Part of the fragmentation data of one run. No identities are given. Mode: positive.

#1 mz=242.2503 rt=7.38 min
242.247;1.000
220.977;0.096
219.997;0.093
188.001;0.078
181.063;0.061
80.947;0.055

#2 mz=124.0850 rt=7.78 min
124.087;1.000
83.060;0.039

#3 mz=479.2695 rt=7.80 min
479.269;1.000
341.307;0.103
340.069;0.100
438.072;0.088
130.085;0.085
314.032;0.085
475.122;0.085
80.948;0.079
337.084;0.076
141.022;0.073

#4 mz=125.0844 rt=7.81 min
125.083;1.000
74.935;0.151
116.961;0.131

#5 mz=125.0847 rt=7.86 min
125.085;1.000
84.045;0.156
83.058;0.093
96.053;0.093
81.045;0.079
116.972;0.056

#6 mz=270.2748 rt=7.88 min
148.091;1.000
218.128;0.818
230.140;0.757
132.988;0.667
253.172;0.667
140.972;0.576
142.039;0.515
233.028;0.485

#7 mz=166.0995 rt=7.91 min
124.088;1.000
166.097;0.783
107.060;0.144
81.043;0.084
125.067;0.082
84.986;0.054
84.044;0.052
85.007;0.052
125.116;0.052
149.094;0.049

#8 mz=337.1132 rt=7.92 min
319.303;1.000
308.867;0.828
202.163;0.628
209.070;0.543
268.959;0.486

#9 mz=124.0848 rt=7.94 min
124.086;1.000
83.069;0.025
107.061;0.014
116.971;0.013

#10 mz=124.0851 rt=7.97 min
124.087;1.000
83.064;0.019
116.971;0.009
115.962;0.007

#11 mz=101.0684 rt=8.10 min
101.071;1.000
83.085;0.051

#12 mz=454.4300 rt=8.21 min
436.415;1.000
270.318;0.488
413.266;0.480
184.133;0.475
437.419;0.291
408.428;0.165
138.128;0.160
414.284;0.106
452.505;0.091
139.107;0.086

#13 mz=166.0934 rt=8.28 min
124.087;1.000
84.045;0.347
85.039;0.109
148.086;0.089
149.085;0.089
149.053;0.085
140.080;0.077
126.077;0.073

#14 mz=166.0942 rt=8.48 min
166.095;1.000
124.085;0.707
125.070;0.084
149.075;0.082
125.090;0.072
125.102;0.066
107.061;0.064
141.064;0.057
83.061;0.054
126.070;0.052

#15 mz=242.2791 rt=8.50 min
107.052;1.000
184.893;0.838
145.096;0.621
188.069;0.595
223.037;0.486
123.082;0.432

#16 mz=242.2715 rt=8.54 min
233.908;1.000
107.966;0.928
184.888;0.857
183.168;0.679

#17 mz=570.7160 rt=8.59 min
570.717;1.000
568.570;0.193
117.093;0.156
135.094;0.083
226.954;0.083
285.815;0.076
186.124;0.073
264.263;0.073
120.967;0.068
203.120;0.068

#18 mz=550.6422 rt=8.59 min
298.343;1.000
547.951;0.396
169.033;0.374
255.064;0.363
324.734;0.352
299.335;0.341
93.121;0.330
111.078;0.319
548.474;0.319
184.875;0.308

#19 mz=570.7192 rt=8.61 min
570.721;1.000
568.572;0.317
117.094;0.247
81.033;0.183
244.182;0.183
233.172;0.147
284.289;0.141
186.128;0.131
284.815;0.128
269.132;0.125

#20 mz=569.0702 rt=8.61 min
284.813;1.000
215.143;0.761
564.966;0.648
117.088;0.591
282.283;0.591
121.098;0.535
565.556;0.521
353.775;0.493
140.065;0.465
127.146;0.451

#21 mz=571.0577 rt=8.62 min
571.055;1.000
186.126;0.081
568.555;0.080
244.166;0.069
290.161;0.051
302.172;0.039
175.120;0.038
267.179;0.038
409.796;0.036
569.081;0.036

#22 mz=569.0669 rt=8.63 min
186.124;1.000
567.407;0.981
566.558;0.889
311.307;0.815
81.032;0.796
90.978;0.741
325.158;0.741
292.992;0.704
121.104;0.685
353.811;0.685

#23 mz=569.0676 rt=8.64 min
302.210;1.000
81.034;0.882
190.021;0.588
565.597;0.574
210.930;0.559
310.316;0.529
206.884;0.500
186.124;0.485
184.888;0.471
190.906;0.427

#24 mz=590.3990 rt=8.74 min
587.548;1.000
588.548;0.504
590.398;0.458
331.738;0.181
588.387;0.150
420.790;0.127
184.889;0.115
352.807;0.109
284.815;0.107
388.854;0.094

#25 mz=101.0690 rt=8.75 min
101.070;1.000
98.008;0.065
84.089;0.061

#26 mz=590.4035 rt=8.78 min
590.402;1.000
587.551;0.580
588.554;0.307
117.091;0.078
273.188;0.060
186.123;0.048
402.753;0.045
81.031;0.044
305.882;0.040
351.230;0.040

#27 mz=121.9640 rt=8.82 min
121.965;1.000
122.107;0.187
122.071;0.112

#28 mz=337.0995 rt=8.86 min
337.104;1.000
169.036;0.106
335.187;0.070
149.068;0.064
280.114;0.062
158.960;0.059
274.897;0.055
90.977;0.051
170.027;0.051
256.266;0.049

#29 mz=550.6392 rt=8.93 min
298.348;1.000
184.888;0.301
534.494;0.176
547.355;0.163
296.335;0.155
111.050;0.151
122.108;0.151
383.175;0.146
497.430;0.146
170.033;0.142

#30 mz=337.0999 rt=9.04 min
337.104;1.000
335.215;0.031
111.117;0.030
169.032;0.030
133.105;0.029
164.188;0.027
170.812;0.024
90.975;0.022
200.871;0.022
128.949;0.020

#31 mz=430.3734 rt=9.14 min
165.089;1.000
226.951;0.701
430.370;0.589
184.885;0.326
158.964;0.317
428.297;0.277
205.115;0.259
166.094;0.228
331.258;0.188
90.972;0.183

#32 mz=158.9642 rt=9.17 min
90.976;1.000
135.951;0.073
91.970;0.054
132.002;0.047
116.081;0.045
91.984;0.043
116.046;0.037

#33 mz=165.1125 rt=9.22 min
124.087;1.000
165.109;0.562
148.088;0.270
125.076;0.128
132.016;0.077
123.093;0.068
149.065;0.068
147.104;0.065

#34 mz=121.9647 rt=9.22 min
121.966;1.000
107.065;0.057

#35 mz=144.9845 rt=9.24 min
121.966;1.000
144.981;0.279
131.960;0.144
104.050;0.041
123.966;0.028
103.954;0.023
122.960;0.017
123.923;0.015
75.063;0.014
121.905;0.011

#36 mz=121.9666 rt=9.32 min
121.966;1.000
106.065;0.121
79.055;0.102
83.064;0.078

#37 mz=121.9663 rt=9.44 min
121.965;1.000
80.947;0.148

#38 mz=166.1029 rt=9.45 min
124.087;1.000
84.044;0.171
125.089;0.096
148.088;0.082
122.071;0.076
126.091;0.055
124.119;0.051
107.058;0.049
124.065;0.044
123.054;0.043

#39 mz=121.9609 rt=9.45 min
83.058;1.000

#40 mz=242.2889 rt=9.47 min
188.109;1.000
199.131;0.900
214.000;0.867
143.158;0.833
187.105;0.733
212.867;0.733
160.085;0.633
184.885;0.600
107.967;0.533
162.066;0.533

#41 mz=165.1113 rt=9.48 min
124.086;1.000
165.110;0.397
148.086;0.098
147.090;0.067
107.062;0.060
83.062;0.051
148.062;0.042
124.038;0.040

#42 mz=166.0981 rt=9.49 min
166.098;1.000
124.086;0.911
125.076;0.163
84.043;0.085
148.094;0.077
84.064;0.049
151.064;0.033
149.053;0.031
97.074;0.030
119.976;0.028

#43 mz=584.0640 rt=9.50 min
582.362;1.000
584.066;0.532
135.119;0.331
344.866;0.274
190.901;0.266
451.104;0.258
185.891;0.250
254.067;0.250
452.391;0.242
275.955;0.234

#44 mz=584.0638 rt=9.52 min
584.065;1.000
582.372;0.621
216.923;0.351
226.947;0.316
263.963;0.299
399.921;0.276
80.950;0.270
443.236;0.230
195.970;0.224
202.064;0.224

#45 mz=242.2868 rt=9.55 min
242.283;1.000
85.104;0.144
148.831;0.076
179.986;0.063
196.105;0.050
112.891;0.048
184.122;0.038
106.952;0.036
152.968;0.035
195.972;0.033

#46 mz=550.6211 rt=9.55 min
550.628;1.000
298.347;0.117
299.349;0.042
279.938;0.016
473.400;0.016
258.894;0.014
492.887;0.014
120.987;0.013
184.892;0.013
213.087;0.013

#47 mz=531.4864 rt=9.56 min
226.950;1.000
531.485;0.557
90.977;0.332
264.879;0.123
158.966;0.121
254.245;0.092
362.930;0.082
395.159;0.072
163.000;0.068
281.230;0.064

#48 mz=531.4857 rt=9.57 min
531.486;1.000
226.951;0.433
158.960;0.148
90.975;0.111
252.132;0.055
529.535;0.054
210.074;0.045
294.937;0.041
529.376;0.036
270.886;0.035

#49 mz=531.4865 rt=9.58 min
531.487;1.000
226.948;0.155
90.978;0.045
158.965;0.044
315.968;0.015
362.925;0.014
226.854;0.014
105.004;0.014
158.936;0.014
227.951;0.013

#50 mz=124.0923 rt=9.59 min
83.058;1.000
107.059;0.445
109.033;0.327
96.069;0.255

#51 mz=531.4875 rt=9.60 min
531.488;1.000
226.953;0.172
158.964;0.062
90.976;0.019
152.966;0.016
190.896;0.013
170.022;0.010
273.175;0.010
529.463;0.010
450.961;0.009

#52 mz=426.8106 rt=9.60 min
90.977;1.000
226.949;0.265
190.907;0.205
425.212;0.125
425.303;0.119
381.936;0.113
282.992;0.110
197.770;0.098
246.156;0.098
333.292;0.098

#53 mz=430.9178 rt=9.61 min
226.950;1.000
90.976;0.261
158.963;0.121
429.273;0.118
428.302;0.100
228.961;0.079
258.013;0.065
320.863;0.063
294.938;0.062
295.903;0.060

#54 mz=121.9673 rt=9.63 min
121.965;1.000
95.134;0.086
82.071;0.053

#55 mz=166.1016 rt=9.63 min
124.087;1.000
125.072;0.142
148.074;0.084
84.044;0.053
107.063;0.051

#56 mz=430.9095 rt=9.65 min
226.949;1.000
90.977;0.436
158.962;0.322
429.288;0.314
428.300;0.205
168.126;0.090
83.090;0.067
169.040;0.062
402.346;0.060
428.737;0.060

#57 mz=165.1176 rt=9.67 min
124.087;1.000
148.090;0.107
83.057;0.084
121.089;0.074
125.066;0.059
149.096;0.059
97.073;0.048
125.081;0.046

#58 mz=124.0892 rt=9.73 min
124.087;1.000
83.060;0.013
107.056;0.006
84.045;0.006

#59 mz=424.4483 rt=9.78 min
424.449;1.000
200.200;0.118
90.978;0.111
295.151;0.108
258.889;0.106
349.218;0.101
422.220;0.096
422.188;0.091
139.070;0.086
184.897;0.083

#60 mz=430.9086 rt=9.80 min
226.951;1.000
90.976;0.507
429.279;0.345
158.962;0.319
429.321;0.164
320.869;0.133
184.889;0.129
226.040;0.081
194.088;0.069
283.148;0.067

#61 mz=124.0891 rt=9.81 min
124.086;1.000
107.062;0.013
83.058;0.008
82.065;0.005
84.055;0.005

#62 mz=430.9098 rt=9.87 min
226.950;1.000
158.962;0.359
429.282;0.145
228.961;0.093
429.376;0.093
227.956;0.078
302.153;0.063
90.977;0.061
429.241;0.059
428.300;0.057

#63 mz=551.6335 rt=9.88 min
551.634;1.000
298.349;0.254
226.950;0.065
216.928;0.045
549.616;0.038
158.966;0.036
439.022;0.035
299.347;0.033
513.031;0.033
239.085;0.031

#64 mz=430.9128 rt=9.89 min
226.950;1.000
158.963;0.330
429.291;0.259
90.976;0.191
428.307;0.135
216.924;0.091
295.147;0.052
261.098;0.047
294.940;0.047
147.012;0.042

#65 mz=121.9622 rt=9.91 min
103.956;1.000

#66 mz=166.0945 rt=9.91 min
166.098;1.000
124.086;0.899
125.075;0.128
84.042;0.081
138.103;0.046
111.073;0.043
120.982;0.041
121.972;0.040
149.068;0.037
83.057;0.036

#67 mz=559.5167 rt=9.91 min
559.520;1.000
90.975;0.135
226.954;0.135
360.172;0.084
511.417;0.084
249.116;0.080
382.145;0.080
386.979;0.077
319.838;0.075
420.879;0.073

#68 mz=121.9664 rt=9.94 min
121.966;1.000
99.951;0.080

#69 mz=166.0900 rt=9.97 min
124.087;1.000
125.078;0.122
126.101;0.062
148.090;0.052
123.090;0.046
149.087;0.046
137.109;0.045
83.060;0.042
148.108;0.041
121.971;0.038

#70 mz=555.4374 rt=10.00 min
555.438;1.000
552.636;0.307
327.228;0.213
553.341;0.144
301.212;0.140
226.953;0.132
551.637;0.127
273.177;0.093
216.922;0.086
299.193;0.066

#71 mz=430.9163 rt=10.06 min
226.952;1.000
158.967;0.343
90.976;0.311
429.279;0.206
294.935;0.135
428.302;0.081
82.948;0.079
227.963;0.079
180.934;0.077
81.070;0.067

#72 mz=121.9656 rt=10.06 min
121.966;1.000
122.095;0.289
121.022;0.113
122.075;0.040

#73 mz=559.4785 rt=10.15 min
559.472;1.000
158.963;0.286
441.701;0.247
226.953;0.220
516.312;0.209
556.472;0.203
156.017;0.181
251.090;0.181
90.976;0.176
183.137;0.176

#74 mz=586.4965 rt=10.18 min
586.490;1.000
583.387;0.327
584.475;0.288
583.480;0.250
217.949;0.226
235.965;0.207
411.377;0.163
158.958;0.159
174.998;0.154
216.922;0.144

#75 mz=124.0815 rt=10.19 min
83.060;1.000
84.046;0.188
100.948;0.147

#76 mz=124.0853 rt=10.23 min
124.087;1.000
83.061;0.033
115.941;0.005

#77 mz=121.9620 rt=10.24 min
121.966;1.000
122.097;0.193
122.063;0.036

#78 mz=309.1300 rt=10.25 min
309.131;1.000
249.109;0.138
223.797;0.128
307.158;0.119
175.037;0.109
166.089;0.067
107.965;0.064
241.079;0.064
172.920;0.061
270.278;0.061

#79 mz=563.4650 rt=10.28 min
226.950;1.000
561.328;0.911
560.523;0.707
563.460;0.577
362.927;0.463
158.966;0.423
561.400;0.204
560.380;0.201
123.040;0.179
282.281;0.154

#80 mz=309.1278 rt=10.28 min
90.976;1.000
307.194;0.771
233.073;0.422
172.982;0.362
158.966;0.289
306.199;0.253
170.968;0.241
244.059;0.241
82.945;0.229
172.946;0.229

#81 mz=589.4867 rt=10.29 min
587.548;1.000
589.483;0.447
587.452;0.088
586.496;0.079
587.335;0.062
115.049;0.060
586.575;0.060
218.913;0.058
587.407;0.058
543.367;0.054

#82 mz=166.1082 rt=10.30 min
124.088;1.000
148.088;0.198
107.063;0.190
125.078;0.190
84.046;0.106
138.101;0.078
149.929;0.070
99.052;0.067
126.073;0.059

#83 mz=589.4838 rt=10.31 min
587.553;1.000
589.481;0.335
158.961;0.082
291.138;0.082
443.307;0.072
123.119;0.070
226.954;0.068
319.004;0.065
342.012;0.061
152.965;0.059

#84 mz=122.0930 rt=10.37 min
121.965;1.000
122.098;0.393
121.076;0.154
122.066;0.069

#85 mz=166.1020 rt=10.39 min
124.087;1.000
125.079;0.308
83.059;0.113
148.110;0.049
77.105;0.037

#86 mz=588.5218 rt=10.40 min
226.949;1.000
586.417;0.877
170.024;0.719
216.924;0.632
189.046;0.596
117.089;0.579
586.341;0.579
586.940;0.561
190.016;0.544
218.926;0.509

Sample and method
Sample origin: Homo sapiens
Mass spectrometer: impact
Study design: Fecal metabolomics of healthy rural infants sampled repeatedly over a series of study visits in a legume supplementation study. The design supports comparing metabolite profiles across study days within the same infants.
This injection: clinical group: healthy; time: day 2; material: feces; method: C18 reverse phase, ESI positive, Maxis Impact HD; extract: ethanol-water (9:1)
Title: Malawi Legume Study
